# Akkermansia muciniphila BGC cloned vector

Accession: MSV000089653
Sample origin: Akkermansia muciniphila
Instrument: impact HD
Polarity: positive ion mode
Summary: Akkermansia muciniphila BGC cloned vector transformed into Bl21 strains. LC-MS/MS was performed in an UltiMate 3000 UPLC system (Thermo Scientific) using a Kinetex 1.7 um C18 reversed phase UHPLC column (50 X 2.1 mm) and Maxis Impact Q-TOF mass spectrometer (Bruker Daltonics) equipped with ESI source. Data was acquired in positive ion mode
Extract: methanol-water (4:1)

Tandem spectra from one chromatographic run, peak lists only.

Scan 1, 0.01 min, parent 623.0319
(331.9546,11)
(393.9714,17)
(415.9724,12)
(455.9863,15)
(475.9938,21)
(477.9906,34)
(540.0063,88)
(541.0108,11)
(558.0165,29)
(623.0320,100)

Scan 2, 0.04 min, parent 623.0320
(393.9705,18)
(413.9773,12)
(415.9722,10)
(455.9868,16)
(475.9935,17)
(477.9896,29)
(540.0056,83)
(541.0078,10)
(558.0162,27)
(623.0323,100)

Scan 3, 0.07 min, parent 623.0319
(331.9543,11)
(393.9717,19)
(413.9773,13)
(415.9712,12)
(455.9861,17)
(475.9935,20)
(477.9888,32)
(540.0067,91)
(558.0165,29)
(623.0316,100)

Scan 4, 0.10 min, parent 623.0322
(331.9540,11)
(393.9701,20)
(413.9772,12)
(415.9731,11)
(455.9871,18)
(475.9924,19)
(477.9894,37)
(540.0055,93)
(558.0168,33)
(623.0320,100)

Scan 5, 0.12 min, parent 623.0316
(393.9708,16)
(413.9773,12)
(415.9721,11)
(455.9877,15)
(475.9923,17)
(477.9886,30)
(540.0060,82)
(541.0080,10)
(558.0167,26)
(623.0317,100)

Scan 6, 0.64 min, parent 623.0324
(393.9706,18)
(413.9768,11)
(415.9720,12)
(455.9867,17)
(475.9927,17)
(477.9897,31)
(540.0053,86)
(541.0095,10)
(558.0164,29)
(623.0319,100)

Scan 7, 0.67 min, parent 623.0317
(331.9532,12)
(393.9703,20)
(415.9725,14)
(455.9879,18)
(475.9939,19)
(477.9890,33)
(540.0058,91)
(541.0087,10)
(558.0169,31)
(623.0323,100)

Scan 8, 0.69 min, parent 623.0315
(393.9712,17)
(413.9765,12)
(415.9735,12)
(455.9880,17)
(475.9937,22)
(477.9889,31)
(540.0057,84)
(541.0087,9)
(558.0167,29)
(623.0323,100)

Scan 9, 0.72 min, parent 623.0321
(331.9535,9)
(393.9707,18)
(413.9777,11)
(415.9720,10)
(455.9862,16)
(475.9937,18)
(477.9889,33)
(540.0061,82)
(558.0164,29)
(623.0327,100)

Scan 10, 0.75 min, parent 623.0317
(393.9698,17)
(413.9775,11)
(415.9724,12)
(455.9890,14)
(475.9924,17)
(477.9896,33)
(540.0059,83)
(541.0073,11)
(558.0172,28)
(623.0320,100)

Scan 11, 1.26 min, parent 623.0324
(393.9708,19)
(413.9760,12)
(415.9730,11)
(455.9871,16)
(475.9935,19)
(477.9905,33)
(540.0056,87)
(541.0078,11)
(558.0154,29)
(623.0319,100)

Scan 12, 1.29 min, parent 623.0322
(393.9710,19)
(413.9765,13)
(415.9727,13)
(455.9864,18)
(475.9947,20)
(477.9892,37)
(540.0065,89)
(541.0087,11)
(558.0176,29)
(623.0322,100)

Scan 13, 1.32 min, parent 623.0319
(331.9538,11)
(393.9704,20)
(413.9769,11)
(415.9723,13)
(455.9872,17)
(475.9940,18)
(477.9906,35)
(540.0058,86)
(558.0162,30)
(623.0317,100)

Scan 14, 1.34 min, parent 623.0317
(331.9543,11)
(393.9709,20)
(413.9772,11)
(415.9728,12)
(455.9863,19)
(475.9935,22)
(477.9898,36)
(540.0063,82)
(558.0171,32)
(623.0317,100)

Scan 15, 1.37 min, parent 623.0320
(331.9535,10)
(393.9707,18)
(413.9766,11)
(415.9726,13)
(455.9872,16)
(475.9934,20)
(477.9879,35)
(540.0063,87)
(558.0167,29)
(623.0323,100)

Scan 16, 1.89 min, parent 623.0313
(393.9704,22)
(413.9763,13)
(415.9740,13)
(455.9857,19)
(475.9943,19)
(477.9895,37)
(540.0058,87)
(541.0103,12)
(558.0178,32)
(623.0319,100)

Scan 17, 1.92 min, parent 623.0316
(331.9531,10)
(393.9716,16)
(413.9777,12)
(415.9734,13)
(455.9875,16)
(475.9935,18)
(477.9889,34)
(540.0054,87)
(558.0148,30)
(623.0322,100)

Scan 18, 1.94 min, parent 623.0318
(331.9533,11)
(393.9706,19)
(413.9755,10)
(455.9861,17)
(475.9928,20)
(477.9893,36)
(540.0058,89)
(541.0078,10)
(558.0162,30)
(623.0322,100)

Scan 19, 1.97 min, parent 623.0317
(393.9696,18)
(413.9750,12)
(415.9736,11)
(455.9863,16)
(475.9926,18)
(477.9893,33)
(540.0052,83)
(541.0088,9)
(558.0162,29)
(623.0315,100)

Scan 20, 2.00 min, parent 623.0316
(331.9545,12)
(393.9696,17)
(413.9760,13)
(415.9732,11)
(455.9866,17)
(475.9926,18)
(477.9895,33)
(540.0056,88)
(558.0161,30)
(623.0319,100)

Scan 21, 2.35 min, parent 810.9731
(128.0706,19)
(138.0550,32)
(168.0655,16)
(170.0816,59)
(188.0919,100)
(204.0869,18)
(218.0661,27)
(405.1502,19)
(421.1451,27)
(608.2300,36)

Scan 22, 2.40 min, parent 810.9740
(128.0720,19)
(138.0545,30)
(168.0670,22)
(170.0811,57)
(188.0920,100)
(204.0875,12)
(218.0672,24)
(405.1505,20)
(421.1454,23)
(608.2290,36)

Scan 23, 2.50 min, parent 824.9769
(128.0705,24)
(138.0554,28)
(168.0659,19)
(170.0812,60)
(188.0922,100)
(210.0755,13)
(218.0652,26)
(421.1447,26)
(608.2292,27)
(650.2383,11)

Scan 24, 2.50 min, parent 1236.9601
(168.0662,16)
(170.0809,33)
(188.0914,100)
(204.0881,16)
(210.0749,15)
(405.1492,24)
(421.1453,34)
(608.2293,73)
(609.2376,15)
(650.2400,27)

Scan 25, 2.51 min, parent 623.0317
(393.9714,19)
(413.9767,12)
(415.9724,13)
(455.9878,17)
(475.9929,16)
(477.9893,31)
(540.0060,82)
(541.0082,11)
(558.0185,28)
(623.0325,100)

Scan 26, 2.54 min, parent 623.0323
(331.9545,13)
(393.9719,17)
(415.9727,13)
(455.9885,15)
(475.9937,21)
(477.9896,34)
(540.0064,87)
(541.0100,14)
(558.0179,28)
(623.0323,100)

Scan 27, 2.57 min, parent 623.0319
(331.9536,10)
(393.9701,19)
(413.9769,12)
(415.9715,13)
(455.9868,18)
(475.9931,18)
(477.9893,34)
(540.0059,87)
(558.0177,31)
(623.0321,100)

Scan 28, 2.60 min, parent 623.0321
(393.9714,16)
(413.9778,10)
(415.9715,11)
(455.9887,15)
(475.9929,19)
(477.9892,29)
(540.0057,80)
(541.0085,9)
(558.0168,26)
(623.0333,100)

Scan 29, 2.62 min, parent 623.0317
(331.9533,10)
(393.9707,18)
(413.9769,13)
(415.9732,11)
(455.9866,18)
(475.9933,21)
(477.9893,32)
(540.0062,81)
(558.0162,27)
(623.0320,100)

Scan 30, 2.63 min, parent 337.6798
(70.0653,19)
(72.0824,10)
(130.0491,27)
(136.0749,10)
(143.1182,59)
(147.0775,44)
(233.1288,47)
(244.1302,100)
(245.1306,15)
(261.1263,10)

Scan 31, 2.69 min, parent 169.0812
(115.0550,100)
(140.0466,22)
(142.0639,34)

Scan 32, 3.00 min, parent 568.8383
(70.0666,19)
(213.0876,13)
(226.1190,19)
(228.1723,7)
(230.1136,100)
(231.1163,23)
(313.1592,6)
(339.1982,15)
(468.2449,22)
(469.2496,10)

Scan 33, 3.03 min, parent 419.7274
(70.0664,41)
(155.0818,79)
(183.1493,38)
(213.0873,36)
(217.1338,47)
(230.1138,100)
(245.1295,27)
(252.1351,35)
(337.2247,55)
(399.2038,23)

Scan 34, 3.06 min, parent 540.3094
(141.1036,8)
(155.1194,16)
(183.1126,8)
(200.1402,88)
(201.1415,10)
(215.1400,100)
(228.1361,13)
(308.2001,18)
(409.2452,8)
(537.3021,13)

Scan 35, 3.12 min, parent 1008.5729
(339.2007,19)
(468.2444,20)
(567.3138,30)
(581.3297,20)
(680.3983,67)
(681.4022,24)
(751.4633,13)
(779.4692,100)
(780.4644,42)
(1008.5681,79)

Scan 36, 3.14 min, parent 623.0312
(229.1553,10)
(383.2290,11)
(393.9709,15)
(415.9742,10)
(455.9871,16)
(475.9929,17)
(477.9888,30)
(540.0061,76)
(558.0159,26)
(623.0317,100)

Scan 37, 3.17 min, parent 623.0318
(393.9706,18)
(413.9760,10)
(415.9724,12)
(455.9871,17)
(475.9937,16)
(477.9897,30)
(540.0055,81)
(541.0070,12)
(558.0170,27)
(623.0317,100)

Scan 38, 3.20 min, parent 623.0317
(393.9699,17)
(413.9772,14)
(415.9738,10)
(455.9870,13)
(475.9929,17)
(477.9887,29)
(540.0059,81)
(541.0104,10)
(558.0168,27)
(623.0318,100)

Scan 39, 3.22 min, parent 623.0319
(331.9544,10)
(393.9699,17)
(413.9769,13)
(415.9728,10)
(455.9888,16)
(475.9945,17)
(477.9895,30)
(540.0057,89)
(558.0170,28)
(623.0323,100)

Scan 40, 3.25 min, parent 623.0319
(393.9708,21)
(413.9762,13)
(415.9731,12)
(455.9866,15)
(475.9932,20)
(477.9886,35)
(540.0053,95)
(541.0085,10)
(558.0165,29)
(623.0319,100)

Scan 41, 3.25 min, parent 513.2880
(70.0662,11)
(120.0811,10)
(171.1495,28)
(217.1345,10)
(245.1145,100)
(246.1175,14)
(342.1824,27)
(427.2695,12)
(455.2663,32)
(472.2937,11)

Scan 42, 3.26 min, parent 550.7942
(136.0763,21)
(183.1497,13)
(213.0855,14)
(230.1136,100)
(231.1169,18)
(235.1434,23)
(245.1293,13)
(263.1404,15)
(337.2237,31)
(365.2175,29)

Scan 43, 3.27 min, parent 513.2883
(70.0666,13)
(120.0813,11)
(171.1498,31)
(217.1331,12)
(245.1146,100)
(246.1176,14)
(342.1822,19)
(427.2704,15)
(455.2652,31)
(472.2933,15)

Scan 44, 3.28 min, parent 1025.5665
(342.1803,10)
(455.2655,12)
(583.3264,34)
(584.3256,13)
(781.4594,34)
(782.4621,18)
(827.4307,100)
(828.4337,49)
(829.4348,12)
(1025.5647,40)

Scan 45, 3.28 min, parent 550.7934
(136.0766,18)
(155.0814,14)
(183.1497,12)
(230.1143,100)
(235.1464,12)
(252.1358,15)
(263.1400,17)
(337.2256,25)
(365.2178,28)
(399.2041,12)

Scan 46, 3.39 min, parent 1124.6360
(342.1827,12)
(344.1826,11)
(583.3250,35)
(584.3286,14)
(781.4606,54)
(782.4648,23)
(926.4995,100)
(927.5021,53)
(928.5095,17)
(1124.6384,57)

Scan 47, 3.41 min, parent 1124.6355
(342.1848,9)
(583.3249,39)
(584.3298,10)
(653.4001,10)
(781.4641,49)
(782.4628,20)
(926.4979,100)
(927.4992,46)
(928.4976,13)
(1124.6331,43)

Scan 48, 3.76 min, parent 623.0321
(331.9539,8)
(393.9703,18)
(413.9764,10)
(455.9878,19)
(475.9929,18)
(477.9890,33)
(540.0060,88)
(541.0087,10)
(558.0148,29)
(623.0322,100)

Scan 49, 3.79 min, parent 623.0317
(331.9538,9)
(393.9707,18)
(413.9762,11)
(415.9723,11)
(455.9877,15)
(475.9936,20)
(477.9889,29)
(540.0059,90)
(558.0172,26)
(623.0315,100)

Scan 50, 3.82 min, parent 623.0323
(331.9555,11)
(393.9706,18)
(413.9786,12)
(415.9731,13)
(455.9876,17)
(475.9948,21)
(477.9897,33)
(540.0064,89)
(558.0170,29)
(623.0327,100)

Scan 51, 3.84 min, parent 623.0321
(393.9708,19)
(413.9773,11)
(415.9716,10)
(455.9877,17)
(475.9937,18)
(477.9896,31)
(540.0058,89)
(541.0090,10)
(558.0165,28)
(623.0323,100)

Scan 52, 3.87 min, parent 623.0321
(331.9531,10)
(393.9703,20)
(413.9777,12)
(415.9743,12)
(455.9883,19)
(475.9952,19)
(477.9890,38)
(540.0057,85)
(558.0172,28)
(623.0319,100)

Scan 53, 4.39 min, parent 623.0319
(393.9699,17)
(413.9786,9)
(415.9737,12)
(455.9874,17)
(475.9948,15)
(477.9900,32)
(540.0065,89)
(541.0102,9)
(558.0165,26)
(623.0319,100)

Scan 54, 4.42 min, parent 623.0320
(393.9694,18)
(413.9771,13)
(415.9742,14)
(455.9879,15)
(475.9939,18)
(477.9899,31)
(540.0070,84)
(541.0110,9)
(558.0175,30)
(623.0327,100)

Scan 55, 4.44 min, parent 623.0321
(393.9711,18)
(413.9788,13)
(415.9727,11)
(455.9869,17)
(475.9947,23)
(477.9904,32)
(540.0059,83)
(541.0078,12)
(558.0170,32)
(623.0332,100)

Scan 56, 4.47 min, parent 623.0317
(331.9549,8)
(393.9716,16)
(413.9770,12)
(455.9865,15)
(475.9926,16)
(477.9897,32)
(540.0063,85)
(541.0090,9)
(558.0162,24)
(623.0316,100)

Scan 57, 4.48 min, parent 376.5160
(208.1452,14)
(209.1294,44)
(218.1287,15)
(275.1768,24)
(292.2022,86)
(293.1879,55)
(294.1897,9)
(302.1872,100)
(303.1892,17)
(358.2500,9)

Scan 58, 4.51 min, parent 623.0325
(393.9691,18)
(413.9773,12)
(415.9725,12)
(455.9887,16)
(475.9931,20)
(477.9895,34)
(540.0063,88)
(541.0091,11)
(558.0159,26)
(623.0325,100)

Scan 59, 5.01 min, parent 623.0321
(393.9697,16)
(413.9773,10)
(415.9728,10)
(455.9887,16)
(475.9920,15)
(477.9896,28)
(540.0067,79)
(541.0082,12)
(558.0163,29)
(623.0319,100)

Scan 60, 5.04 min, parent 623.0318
(393.9719,16)
(413.9753,11)
(415.9729,11)
(455.9868,16)
(475.9914,17)
(477.9901,32)
(540.0067,80)
(541.0092,10)
(558.0154,24)
(623.0327,100)

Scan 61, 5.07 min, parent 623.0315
(331.9541,10)
(393.9703,20)
(413.9777,12)
(415.9745,12)
(455.9876,16)
(475.9945,17)
(477.9907,36)
(540.0061,87)
(558.0189,30)
(623.0322,100)

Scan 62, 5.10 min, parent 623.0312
(393.9704,18)
(413.9772,11)
(415.9742,13)
(455.9891,15)
(475.9931,17)
(477.9900,30)
(540.0057,84)
(541.0081,12)
(558.0163,29)
(623.0316,100)

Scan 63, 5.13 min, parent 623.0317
(331.9539,10)
(393.9689,15)
(413.9763,12)
(415.9720,13)
(455.9878,17)
(475.9938,20)
(477.9879,34)
(540.0057,81)
(558.0153,27)
(623.0320,100)

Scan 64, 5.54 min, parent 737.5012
(247.0677,5)
(737.5025,100)

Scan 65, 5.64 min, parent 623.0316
(331.9525,9)
(393.9706,18)
(413.9760,12)
(415.9739,9)
(455.9867,15)
(475.9942,18)
(477.9886,34)
(540.0057,84)
(558.0169,27)
(623.0316,100)

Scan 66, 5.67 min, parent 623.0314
(331.9536,10)
(393.9717,19)
(413.9778,12)
(415.9737,13)
(455.9860,17)
(475.9939,20)
(477.9893,36)
(540.0064,91)
(558.0154,30)
(623.0327,100)

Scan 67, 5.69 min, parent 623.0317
(393.9697,19)
(413.9765,9)
(415.9710,11)
(455.9873,16)
(475.9935,18)
(477.9883,30)
(540.0059,76)
(541.0095,10)
(558.0176,25)
(623.0328,100)

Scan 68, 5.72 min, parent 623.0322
(393.9693,18)
(413.9756,10)
(415.9731,12)
(455.9892,14)
(475.9930,19)
(477.9900,31)
(540.0054,87)
(541.0084,10)
(558.0162,28)
(623.0310,100)

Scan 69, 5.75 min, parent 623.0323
(393.9704,22)
(413.9763,11)
(415.9722,12)
(455.9878,13)
(475.9935,20)
(477.9897,31)
(540.0062,90)
(541.0089,12)
(558.0157,25)
(623.0320,100)

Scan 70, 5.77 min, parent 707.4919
(239.2406,4)
(294.2767,3)
(325.2758,2)
(535.4721,2)
(563.5026,31)
(564.5063,13)
(565.5116,4)
(707.4932,100)

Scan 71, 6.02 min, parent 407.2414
(184.0721,8)
(264.2752,5)
(405.2599,15)
(407.2410,100)

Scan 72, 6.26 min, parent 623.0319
(393.9711,22)
(413.9779,12)
(415.9708,13)
(455.9880,18)
(475.9936,23)
(477.9889,34)
(540.0061,90)
(541.0087,9)
(558.0178,30)
(623.0326,100)

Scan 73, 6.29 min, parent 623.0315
(393.9698,15)
(413.9760,12)
(415.9713,12)
(455.9868,15)
(475.9940,20)
(477.9906,33)
(540.0054,85)
(541.0084,10)
(558.0164,27)
(623.0322,100)

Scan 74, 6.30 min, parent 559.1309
(223.0627,8)
(225.0426,8)
(225.0681,8)
(226.0615,7)
(286.0096,7)
(287.0082,10)
(299.0569,6)
(301.0616,6)
(357.0698,10)
(559.1310,100)

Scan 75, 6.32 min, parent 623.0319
(393.9705,20)
(413.9763,11)
(415.9738,12)
(455.9871,14)
(475.9927,18)
(477.9881,31)
(540.0059,89)
(541.0071,10)
(558.0159,31)
(623.0315,100)

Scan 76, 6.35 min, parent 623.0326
(393.9707,21)
(413.9767,11)
(415.9712,13)
(455.9871,18)
(475.9937,20)
(477.9876,30)
(540.0058,84)
(541.0087,11)
(558.0153,31)
(623.0325,100)

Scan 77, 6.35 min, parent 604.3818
(465.3976,4)
(466.3991,2)
(474.2538,1)
(546.3009,1)
(548.3206,8)
(549.3261,3)
(602.3699,6)
(604.3826,100)

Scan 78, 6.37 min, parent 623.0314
(331.9540,11)
(393.9704,23)
(413.9765,13)
(415.9720,12)
(455.9879,17)
(475.9928,20)
(477.9894,33)
(540.0063,90)
(558.0159,29)
(623.0325,100)

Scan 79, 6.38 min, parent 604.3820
(465.3949,8)
(546.3075,7)
(548.3165,3)
(549.3259,5)
(602.3671,62)
(604.3805,100)

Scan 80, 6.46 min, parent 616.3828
(540.0072,6)
(560.3199,10)
(561.3205,5)
(562.3251,3)
(616.3809,100)

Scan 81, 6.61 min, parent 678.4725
(149.1320,5)
(219.2090,6)
(237.2179,13)
(311.2571,7)
(353.2690,100)
(354.2747,21)
(355.2740,5)
(381.3052,6)
(537.4496,26)
(538.4609,8)

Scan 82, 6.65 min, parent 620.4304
(351.9599,9)
(393.9709,20)
(413.9771,14)
(415.9718,13)
(455.9861,17)
(475.9948,17)
(477.9886,41)
(540.0061,100)
(541.0120,11)
(558.0152,33)

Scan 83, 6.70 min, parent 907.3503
(515.1949,1)
(516.1954,1)
(907.3495,100)

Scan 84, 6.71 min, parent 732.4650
(589.5193,1)
(590.5292,1)
(620.3427,1)
(674.3856,1)
(675.3986,1)
(676.4021,5)
(677.4095,1)
(678.3984,1)
(730.4510,14)
(732.4666,100)

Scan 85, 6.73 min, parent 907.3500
(765.4442,1)
(907.3510,100)

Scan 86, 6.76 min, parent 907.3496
(907.3504,100)
(907.5295,18)

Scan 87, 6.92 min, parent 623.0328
(331.9536,14)
(393.9692,19)
(413.9776,12)
(415.9744,10)
(455.9870,17)
(475.9944,19)
(477.9893,32)
(540.0062,87)
(558.0150,30)
(623.0321,100)

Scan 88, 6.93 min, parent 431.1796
(415.1498,8)
(416.1565,7)
(429.3191,23)
(431.1779,100)

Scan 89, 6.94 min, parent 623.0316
(331.9530,11)
(393.9706,18)
(413.9784,12)
(415.9716,12)
(455.9890,14)
(475.9941,20)
(477.9886,31)
(540.0071,93)
(558.0161,28)
(623.0324,100)

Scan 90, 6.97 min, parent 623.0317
(393.9706,17)
(413.9760,14)
(415.9733,11)
(455.9876,16)
(475.9935,18)
(477.9895,30)
(540.0052,78)
(541.0116,10)
(558.0151,27)
(623.0314,100)

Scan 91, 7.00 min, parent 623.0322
(393.9711,21)
(413.9767,13)
(455.9858,17)
(475.9936,20)
(477.9885,34)
(481.4259,11)
(540.0057,90)
(541.0076,13)
(558.0153,31)
(623.0316,100)

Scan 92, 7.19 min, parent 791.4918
(605.5502,1)
(735.4249,3)
(736.4352,1)
(737.4390,1)
(791.4929,100)

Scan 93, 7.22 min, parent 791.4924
(184.0740,3)
(735.4141,3)
(791.4926,100)

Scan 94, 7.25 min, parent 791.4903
(605.5574,2)
(735.4341,4)
(736.4410,4)
(791.4912,100)

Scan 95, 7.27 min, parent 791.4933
(184.0727,10)
(209.9413,4)
(735.4223,6)
(791.4946,100)

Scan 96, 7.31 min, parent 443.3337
(219.1776,5)
(443.3350,100)

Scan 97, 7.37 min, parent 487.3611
(485.3473,4)
(487.3589,100)

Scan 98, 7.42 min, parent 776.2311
(223.0656,30)
(225.0449,17)
(285.0099,35)
(299.0639,65)
(355.0676,100)
(356.0714,52)
(357.0706,18)
(359.0260,58)
(371.1020,49)
(429.0861,25)

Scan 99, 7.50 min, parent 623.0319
(331.9552,11)
(393.9691,18)
(413.9772,11)
(415.9705,10)
(455.9861,20)
(475.9927,23)
(477.9886,39)
(540.0058,87)
(558.0160,30)
(623.0312,100)

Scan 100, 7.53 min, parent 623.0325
(331.9537,9)
(393.9710,14)
(413.9738,10)
(415.9726,12)
(455.9848,14)
(475.9918,17)
(477.9875,24)
(540.0054,77)
(558.0151,24)
(623.0313,100)
